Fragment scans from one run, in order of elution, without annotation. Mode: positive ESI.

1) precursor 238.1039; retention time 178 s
mz,intensity
86.0635,101
120.0817,339
150.8733,104
166.0867,111
167.0862,106
176.0397,116
177.0252,98
191.1413,98
192.1024,999
193.1048,137
201.1694,127
220.0914,119
222.0408,98
235.9696,116

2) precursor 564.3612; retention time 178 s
mz,intensity
89.0570,49
133.0885,139
134.0876,65
139.0718,45
156.0834,77
177.1140,123
195.1153,56
225.1136,59
250.9893,38
265.1661,92
267.1540,45
268.0574,85
290.1167,52
292.8713,40
309.1966,54
318.0704,45
322.1066,41
327.2054,62
376.9161,47
397.2375,45
415.2656,64
415.9899,43
497.1541,47
547.3342,709
548.3360,112
561.1151,72
561.2013,43
564.3657,999

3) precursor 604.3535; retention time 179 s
mz,intensity
131.0690,200
133.0877,170
155.0735,204
169.0449,200
177.1142,479
199.1005,204
208.0037,200
219.1307,221
239.1544,119
243.1210,211
261.1342,119
317.0607,166
345.0750,163
349.1936,166
375.2003,116
389.1329,105
415.9447,129
416.8302,85
476.8987,163
519.1518,95
572.1270,133
587.3229,500
588.3322,150
604.3611,999

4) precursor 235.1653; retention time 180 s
mz,intensity
86.0962,999
86.9189,186
87.0997,131
88.1040,186
176.9922,55
189.0126,134
190.1549,110
199.0958,34
210.9597,137

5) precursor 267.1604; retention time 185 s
mz,intensity
139.0419,354
161.1021,424
165.0065,278
171.0782,101
187.0744,430
231.0171,354
231.1413,247
249.1159,999
249.1549,196
262.1022,291

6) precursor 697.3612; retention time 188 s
mz,intensity
197.0845,47
233.0822,45
245.0673,56
246.9277,20
369.0342,34
406.9038,23
429.0896,31
461.0798,53
531.1045,43
546.9171,24
575.0373,55
622.0356,94
676.3744,34
677.3809,81
694.4127,46
695.3981,107
697.3640,999

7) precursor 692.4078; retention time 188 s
mz,intensity
87.0430,106
111.0428,100
125.0644,74
127.0752,74
131.0720,74
133.0863,109
173.0824,98
177.1095,105
201.1083,77
210.1096,58
223.1480,52
271.0692,63
287.1466,74
324.9026,69
372.1167,68
393.0859,85
405.1189,65
413.2699,72
419.2266,63
435.1164,60
450.8934,75
463.2456,51
551.2874,63
633.0287,58
653.9599,48
675.3867,290
676.3854,123
692.4066,999

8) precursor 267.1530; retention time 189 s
mz,intensity
97.0650,894
167.1029,999
173.9909,973
192.1175,802
209.0179,578
221.9044,605
224.0145,486
249.1477,526

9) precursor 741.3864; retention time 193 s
mz,intensity
179.0678,53
242.9859,43
349.0065,68
377.1115,51
390.9682,77
402.1755,58
421.0261,54
430.9306,70
475.1341,28
528.9631,100
551.7582,72
570.9714,69
601.2127,49
603.2292,53
623.0273,61
639.8948,57
647.0852,47
680.3552,55
737.4399,47
738.3891,20
739.3920,55
741.3880,999

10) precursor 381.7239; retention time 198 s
mz,intensity
89.0588,999
108.0694,137
122.0301,199
131.0517,154
133.0881,817
144.0726,126
155.0682,193
164.1120,288
175.0989,137
177.1143,778
178.1179,176
201.1423,137
206.1116,157
207.0589,176
221.1433,174
232.1279,193
233.0643,277
237.0397,171
239.1478,171
261.0544,140
261.1313,232
283.1778,129
303.1088,176
311.0938,145
337.1851,174
359.1846,179
373.2096,462
379.1382,185

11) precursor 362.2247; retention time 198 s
mz,intensity
89.0601,999
114.0590,105
115.0718,140
131.0274,88
133.0886,840
134.0928,114
162.0615,90
168.1084,105
175.0997,79
176.1014,88
177.1123,567
177.1550,26
178.1137,99
180.1309,101
195.1211,84
213.1113,77
221.1333,84
239.1570,114
284.0980,116
286.0096,52
307.0852,123
307.1847,103
313.1271,52
318.0131,77
327.1942,36

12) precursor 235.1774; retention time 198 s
mz,intensity
86.0964,194
175.1103,34
235.1807,999

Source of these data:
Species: Homo sapiens
Mass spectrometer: maXis
Study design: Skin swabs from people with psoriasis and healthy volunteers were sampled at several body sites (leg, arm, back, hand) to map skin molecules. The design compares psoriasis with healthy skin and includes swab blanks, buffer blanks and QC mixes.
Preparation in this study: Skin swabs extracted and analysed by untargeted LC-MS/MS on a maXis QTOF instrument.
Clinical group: psoriasis
Material: skin swab
Study: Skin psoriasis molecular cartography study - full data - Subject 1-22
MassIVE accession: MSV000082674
